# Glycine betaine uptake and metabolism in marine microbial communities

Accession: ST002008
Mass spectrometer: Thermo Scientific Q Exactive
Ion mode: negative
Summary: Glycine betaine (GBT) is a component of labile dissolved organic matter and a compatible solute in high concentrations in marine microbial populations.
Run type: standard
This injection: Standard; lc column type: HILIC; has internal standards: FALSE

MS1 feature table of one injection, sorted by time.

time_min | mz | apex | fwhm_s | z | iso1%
14.80 | 159.0668 | 3.5e5 | 11 | - | -
14.80 | 107.0240 | 3.2e5 | 8 | - | -
14.80 | 111.0553 | 3.2e5 | 8 | - | -
14.80 | 133.0510 | 3.2e5 | 8 | - | -
14.80 | 189.0777 | 3.2e5 | 5 | - | -
14.80 | 138.0664 | 3.0e5 | 7 | - | -
14.80 | 99.0188 | 3.0e5 | 8 | - | -
14.80 | 124.0506 | 2.9e5 | 8 | - | -
14.80 | 108.0192 | 2.8e5 | 8 | - | -
14.80 | 125.0346 | 2.6e5 | 8 | - | -
14.80 | 177.0775 | 2.3e5 | 7 | - | -
14.80 | 111.0189 | 2.2e5 | 6 | - | -
14.80 | 97.0396 | 2.1e5 | 8 | - | -
14.80 | 173.0826 | 1.9e5 | 7 | - | -
14.80 | 152.0458 | 1.7e5 | 8 | - | -
14.80 | 146.0716 | 1.5e5 | 6 | - | -
14.80 | 173.0461 | 1.5e5 | 10 | - | -
14.80 | 113.0345 | 1.4e5 | 7 | - | -
14.82 | 60.9787 | 2.1e5 | 20 | - | -
14.82 | 72.0079 | 1.8e5 | 46 | - | -
14.83 | 133.0397 | 1.4e5 | 8 | - | -
14.83 | 101.0345 | 1.1e5 | 6 | - | -
14.85 | 227.8496 | 2.1e5 | 25 | - | -
14.85 | 61.0430 | 1.2e5 | 7 | - | -
14.85 | 129.0911 | 1.2e5 | 20 | - | -
14.86 | 60.8695 | 6.2e5 | 7 | - | -
14.86 | 227.8539 | 1.9e5 | 21 | - | -
14.88 | 98.9656 | 9.7e4 | 12 | - | -
14.88 | 162.9592 | 9.3e4 | 12 | - | -
14.89 | 140.9646 | 2.6e5 | 64 | - | -
14.91 | 105.9348 | 1.2e5 | 15 | - | -
14.91 | 199.1698 | 1.2e5 | 16 | - | -
14.93 | 157.0115 | 1.3e5 | 10 | - | -
14.99 | 213.0730 | 1.4e5 | 8 | - | -
14.99 | 134.9809 | 1.0e5 | 8 | - | -
14.99 | 95.9790 | 9.6e4 | 6 | - | -
15.00 | 60.9790 | 2.9e5 | 22 | - | -
15.00 | 129.0548 | 9.7e4 | 5 | - | -
15.04 | 246.9299 | 2.3e5 | 50 | - | -
15.04 | 240.9462 | 8.0e4 | 6 | - | -
